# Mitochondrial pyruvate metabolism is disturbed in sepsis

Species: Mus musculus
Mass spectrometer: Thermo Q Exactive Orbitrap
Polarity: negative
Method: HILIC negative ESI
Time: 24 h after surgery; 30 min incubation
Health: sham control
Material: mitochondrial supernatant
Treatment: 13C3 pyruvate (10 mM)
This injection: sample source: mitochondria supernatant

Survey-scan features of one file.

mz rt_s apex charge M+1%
326.296 1635 4.9e5 - -
323.185 1635 4.4e5 - -
330.182 1635 8.5e5 - -
281.186 1635 3.5e5 - -
329.243 1636 3.0e6 1 20
435.285 1636 2.2e6 1 28
299.233 1636 2.0e6 - -
316.211 1636 8.2e5 - -
290.175 1636 5.2e5 - -
258.170 1636 4.1e5 - -
200.092 1636 3.4e5 - -
231.179 1636 3.3e6 - -
570.485 1636 9.4e5 1 35
340.178 1636 5.2e5 - -
325.157 1636 4.7e5 - -
283.201 1636 4.3e5 - -
306.170 1636 3.5e5 - -
557.490 1637 9.5e5 1 29
525.391 1637 9.4e5 - -
394.181 1637 6.0e5 - -
364.258 1637 3.7e5 - -
579.472 1637 3.4e5 - -
312.178 1638 3.5e6 1 16
386.253 1638 7.8e5 - -
389.300 1638 3.6e5 - -
499.374 1638 3.5e5 - -
265.199 1638 3.4e5 - -
126.129 1638 2.8e6 - -
609.521 1638 8.3e5 1 40
326.163 1638 5.3e5 - -
461.358 1638 4.1e5 - -
396.238 1638 3.3e5 - -
270.206 1639 7.1e6 - -
394.270 1639 1.3e6 - -
234.149 1639 9.1e5 - -
294.217 1639 5.1e5 - -
159.066 1639 3.2e5 - -
597.521 1639 4.1e5 - -
501.390 1640 6.4e5 - -
267.207 1640 4.1e5 - -
330.227 1640 4.4e6 1 18
397.306 1640 1.9e6 1 26
252.160 1640 1.8e6 - -
337.284 1640 1.6e6 1 22
313.201 1640 5.2e5 - -
271.210 1641 1.1e6 - -
300.236 1641 3.6e5 - -
225.168 1641 3.5e5 - -
306.182 1642 4.8e5 - -
433.270 1642 4.2e5 - -
395.273 1642 3.1e5 - -
387.248 1642 8.2e5 - -
378.227 1642 4.3e5 - -
437.265 1642 3.6e5 - -
239.059 1642 3.1e5 - -
251.176 1643 1.0e6 - -
310.212 1643 3.9e5 - -
513.391 1643 1.5e6 1 25
224.201 1643 7.4e5 - -
377.206 1643 3.2e5 - -
340.247 1643 3.1e5 - -
369.238 1644 1.8e6 - -
329.206 1644 1.3e6 - -
271.190 1644 4.0e5 - -
97.029 1644 3.4e5 - -
124.040 1644 3.2e5 - -
362.232 1644 3.1e5 - -
194.155 1645 6.4e5 - -
320.179 1645 4.1e5 - -
494.395 1645 4.0e5 - -
444.307 1645 3.8e5 - -
292.154 1645 3.3e5 - -
511.375 1646 7.2e5 - -
373.261 1646 4.6e5 - -
419.290 1646 1.1e6 - -
362.279 1646 1.0e6 - -
509.359 1646 7.8e5 - -
325.248 1646 6.4e5 - -
188.093 1646 4.3e5 - -
184.061 1646 4.1e5 - -
417.274 1646 3.9e5 - -
394.331 1646 3.2e5 - -
167.071 1647 6.1e5 - -
370.241 1647 4.3e5 - -
171.122 1647 3.2e5 - -
237.116 1647 7.3e5 - -
253.180 1647 3.4e5 - -
229.144 1647 3.3e5 - -
277.180 1648 2.3e6 1 21
410.253 1648 6.2e5 - -
420.293 1648 3.3e5 - -
313.248 1648 1.3e6 - -
316.167 1648 7.7e5 - -
401.264 1648 4.3e5 - -
389.256 1648 4.1e5 - -
328.248 1650 1.2e6 - -
377.243 1650 3.3e5 - -
302.196 1650 3.0e5 - -
331.237 1651 6.6e5 - -
283.190 1651 5.7e5 - -
361.247 1651 4.3e5 - -
507.344 1651 4.1e5 - -
401.337 1651 3.4e5 - -
254.212 1652 1.7e6 - -
287.221 1652 7.7e5 - -
439.317 1652 3.3e5 - -
407.254 1652 3.1e5 - -
429.324 1652 7.8e5 - -
206.155 1652 5.4e5 - -
455.311 1652 4.8e5 - -
352.156 1652 4.0e5 - -
396.238 1652 3.2e5 - -
335.232 1653 3.9e5 - -
453.369 1654 7.6e6 - -
393.347 1654 7.2e6 1 25
451.280 1654 7.0e5 - -
297.189 1654 6.3e5 - -
354.282 1654 3.2e5 - -
293.222 1654 3.1e5 - -
397.269 1654 9.2e5 - -
372.248 1654 4.0e5 - -
469.364 1654 3.5e5 - -
421.306 1654 3.0e5 - -
381.274 1655 6.9e6 1 21
332.269 1655 8.9e5 - -
536.406 1655 5.0e5 - -
454.372 1655 2.1e6 1 15
347.226 1655 7.6e5 - -
362.243 1655 4.9e5 - -
309.253 1656 5.3e6 1 19
193.123 1656 2.4e6 1 13
345.229 1656 2.3e6 - -
348.216 1656 1.7e6 1 23
265.180 1656 4.5e5 - -
250.144 1656 3.7e6 1 15
294.206 1656 1.8e6 1 19
344.261 1656 4.9e5 - -
243.196 1656 4.5e5 - -
312.180 1656 4.0e5 - -
255.215 1656 3.1e5 - -
99.009 1657 9.4e5 - -
346.232 1658 4.3e5 - -
293.186 1658 3.6e5 - -
277.191 1658 3.4e5 - -
213.168 1658 3.2e5 - -
321.253 1659 7.8e5 - -
242.212 1659 3.3e5 - -
592.469 1660 8.2e5 - -
609.521 1660 3.8e5 - -
684.345 1660 3.2e5 - -
163.061 1660 3.2e5 - -
357.310 1660 6.8e5 - -
352.266 1660 4.0e5 - -
316.248 1661 1.3e6 1 21
284.213 1661 7.2e5 - -
253.180 1661 4.1e5 - -
436.309 1661 3.7e5 - -
421.269 1662 6.8e5 - -
593.473 1662 3.8e5 - -
394.258 1662 2.0e6 - -
437.337 1662 1.5e6 1 30
408.308 1662 1.2e6 1 22
636.568 1662 4.7e5 - -
307.201 1662 4.6e5 - -
364.208 1663 1.2e6 - -
565.422 1663 6.2e5 - -
422.293 1663 4.3e5 - -
378.227 1663 3.1e5 - -
270.134 1663 3.0e5 - -
123.012 1664 3.4e5 - -
338.232 1665 4.9e6 1 18
328.311 1665 9.5e5 - -
310.212 1665 3.3e5 - -
272.222 1665 1.4e6 - -
248.201 1665 4.3e5 - -
345.237 1665 3.7e5 - -
332.185 1665 3.5e5 - -
312.216 1666 9.5e6 1 18
172.134 1666 1.6e6 - -
395.262 1666 5.0e5 - -
579.511 1666 3.5e5 - -
200.092 1666 3.2e5 - -
482.396 1667 4.8e5 - -
356.261 1667 5.1e5 - -
359.261 1667 3.8e5 - -
295.238 1669 8.6e5 - -
285.217 1669 5.8e5 - -
408.238 1669 4.3e5 - -
455.275 1669 3.7e5 - -
481.347 1669 3.2e5 - -
123.012 1669 3.0e5 - -
252.196 1670 3.5e6 1 15
192.139 1670 2.1e6 - -
294.217 1670 7.0e5 - -
532.375 1670 5.3e5 - -
345.274 1670 3.3e5 - -
392.242 1670 3.2e5 - -
337.248 1670 1.7e6 1 20
256.227 1670 1.0e6 - -
208.097 1670 5.0e5 - -
255.171 1670 3.1e5 - -
409.342 1671 7.4e6 1 26
277.143 1671 3.8e5 - -
493.327 1671 3.2e5 - -
366.263 1671 4.6e5 - -
395.363 1672 6.2e5 - -
451.353 1672 4.1e5 - -
288.217 1673 6.8e5 - -
461.301 1673 3.2e5 - -
455.384 1673 4.5e5 - -
367.295 1673 3.6e5 - -
256.166 1674 3.4e5 - -
274.144 1675 3.5e5 - -
498.354 1675 1.1e6 1 30
437.301 1675 1.0e6 1 30
405.238 1675 3.2e5 - -
445.199 1676 4.9e5 - -
324.253 1676 3.5e5 - -
125.097 1677 9.4e5 - -
336.216 1677 7.1e5 - -
469.364 1677 3.4e5 - -
295.246 1677 3.1e5 - -
169.017 1677 1.8e6 - -
401.279 1677 4.7e5 - -
413.337 1677 3.8e5 - -
134.025 1677 3.1e5 - -
375.277 1678 5.0e6 1 24
336.193 1678 3.6e5 - -
308.222 1679 2.4e6 1 20
213.197 1679 9.0e5 - -
281.142 1679 3.6e5 - -
319.214 1679 3.4e5 - -
171.139 1679 4.4e6 1 11
343.258 1679 3.8e6 - -
283.238 1679 2.6e6 1 16
294.242 1679 1.5e6 - -
211.181 1679 4.9e5 - -
483.307 1679 4.5e5 - -
313.237 1679 4.0e5 - -
209.165 1679 3.3e5 - -
196.170 1679 3.2e5 - -
159.066 1679 3.1e5 - -
257.165 1679 3.0e5 - -
481.328 1680 9.8e5 1 29
244.191 1680 4.1e5 - -
229.180 1680 3.6e5 - -
368.290 1680 3.2e5 - -
104.043 1680 3.1e5 - -
428.312 1681 6.1e5 - -
397.277 1681 4.4e5 - -
335.269 1681 9.6e5 - -
344.261 1681 7.5e5 - -
315.170 1681 3.7e5 - -
323.232 1682 2.9e6 - -
396.274 1682 1.7e6 - -
357.237 1683 3.2e6 - -
413.301 1683 2.2e6 - -
369.310 1683 4.9e5 - -
427.353 1683 4.4e5 - -
354.282 1683 4.1e5 - -
98.061 1683 3.5e5 - -
359.253 1683 1.3e6 - -
479.312 1683 1.1e6 - -
324.235 1683 5.5e5 - -
428.284 1684 3.0e5 - -
339.300 1685 3.2e6 - -
353.279 1685 1.7e6 - -
320.221 1685 1.6e6 - -
263.212 1685 1.5e6 - -
262.180 1685 1.2e6 - -
285.206 1685 1.2e6 - -
407.254 1685 3.5e5 - -
384.257 1685 3.4e5 - -
249.149 1686 1.4e6 - -
360.237 1686 1.3e6 - -
383.326 1686 7.8e5 - -
358.241 1686 6.6e5 - -
385.233 1686 5.0e5 - -
508.375 1686 3.1e5 - -
309.206 1686 1.4e6 - -
246.113 1686 8.1e5 - -
439.317 1686 7.2e5 - -
281.222 1687 8.8e6 1 20
317.198 1687 8.7e5 - -
340.303 1687 7.0e5 - -
480.315 1687 3.7e5 - -
391.258 1687 3.4e5 - -
341.242 1688 7.0e6 1 18
325.212 1688 1.4e6 - -
382.258 1688 7.8e5 - -
449.265 1688 3.1e5 - -
359.082 1688 6.6e5 - -
347.232 1689 3.5e5 - -
299.232 1689 4.8e6 1 18
139.076 1689 3.2e6 - -
318.182 1689 2.8e6 1 16
400.269 1689 5.1e5 - -
335.209 1689 5.1e5 - -
315.264 1689 4.7e5 - -
321.225 1689 3.7e5 - -
319.195 1689 3.2e5 - -
181.123 1689 3.1e5 - -
323.269 1689 3.0e5 - -
509.359 1690 9.9e5 - -
268.227 1690 8.3e5 - -
414.369 1690 7.1e5 - -
383.290 1690 5.8e5 - -
412.317 1690 5.4e5 - -
456.307 1690 5.4e5 - -
260.165 1690 4.2e5 - -
328.248 1690 2.5e6 1 20
370.222 1690 5.2e5 - -
86.061 1691 3.3e5 - -
510.363 1692 3.1e5 - -
329.214 1692 3.7e5 - -
368.242 1693 1.8e6 1 22
330.227 1693 3.3e6 1 17
265.180 1693 3.2e5 - -
409.306 1694 8.5e6 1 23
322.195 1694 1.4e6 1 36
405.259 1694 4.4e5 - -
316.211 1694 4.9e5 - -
311.241 1694 4.5e5 - -
388.268 1694 3.5e5 - -
200.092 1694 3.3e5 - -
252.160 1695 2.3e6 1 17
427.280 1695 2.1e6 - -
126.092 1695 5.7e5 - -
328.222 1695 4.6e5 - -
315.227 1695 4.2e5 - -
372.274 1696 3.3e5 - -
263.164 1696 3.2e5 - -
491.312 1696 3.1e5 - -
396.293 1696 4.6e5 - -
437.337 1696 3.8e5 - -
510.464 1696 3.8e5 - -
310.237 1697 2.3e6 - -
279.207 1697 2.1e6 1 22
511.375 1697 1.1e6 1 33
386.253 1697 7.8e5 - -
264.160 1697 3.6e5 - -
284.215 1697 3.4e5 - -
100.934 1697 8.4e6 - -
320.198 1697 3.9e6 1 17
296.222 1697 9.9e5 - -
422.301 1697 4.9e5 - -
403.236 1697 3.5e5 - -
469.328 1699 8.6e5 - -
277.143 1699 4.1e5 - -
287.233 1699 3.5e5 - -
243.171 1699 3.1e5 - -
264.196 1701 2.5e6 1 19
313.077 1701 1.8e6 - -
428.284 1701 5.5e5 - -
318.206 1701 3.9e5 - -
463.317 1701 1.5e6 1 30
251.152 1701 7.2e5 - -
361.269 1701 6.6e5 - -
314.077 1701 3.4e5 - -
183.139 1702 1.1e6 - -
419.104 1702 8.2e5 - -
298.237 1702 3.0e5 - -
371.253 1702 3.5e6 1 20
108.996 1704 1.3e6 - -
484.411 1704 5.4e5 - -
257.211 1704 4.7e5 - -
186.158 1704 3.1e5 - -
314.232 1705 8.8e5 - -
407.290 1706 1.6e6 - -
401.256 1706 3.3e5 - -
358.258 1707 3.3e6 1 22
425.301 1707 3.0e6 1 26
351.263 1708 1.0e7 1 21
142.051 1708 5.3e5 - -
123.081 1708 3.9e5 - -
374.264 1708 3.7e5 - -
145.014 1708 3.1e5 - -
128.108 1708 1.8e6 - -
185.154 1709 2.6e6 - -
371.326 1709 4.4e6 1 23
222.149 1709 9.8e5 - -
392.363 1710 5.6e5 - -
408.293 1710 4.2e5 - -
479.385 1710 3.6e5 - -
288.217 1710 3.3e5 - -
326.242 1710 4.1e5 - -
381.238 1710 3.3e5 - -
453.296 1712 6.6e5 - -
452.385 1712 4.1e5 - -
387.240 1712 4.8e5 - -
187.061 1712 3.1e5 - -
326.222 1713 5.4e5 - -
272.222 1713 5.1e5 - -
326.224 1713 4.5e5 - -
72.993 1713 3.8e5 - -
393.274 1713 1.7e6 1 23
302.232 1713 1.3e6 - -
423.285 1713 1.2e6 1 24
355.294 1714 6.7e5 - -
533.432 1714 4.2e5 - -
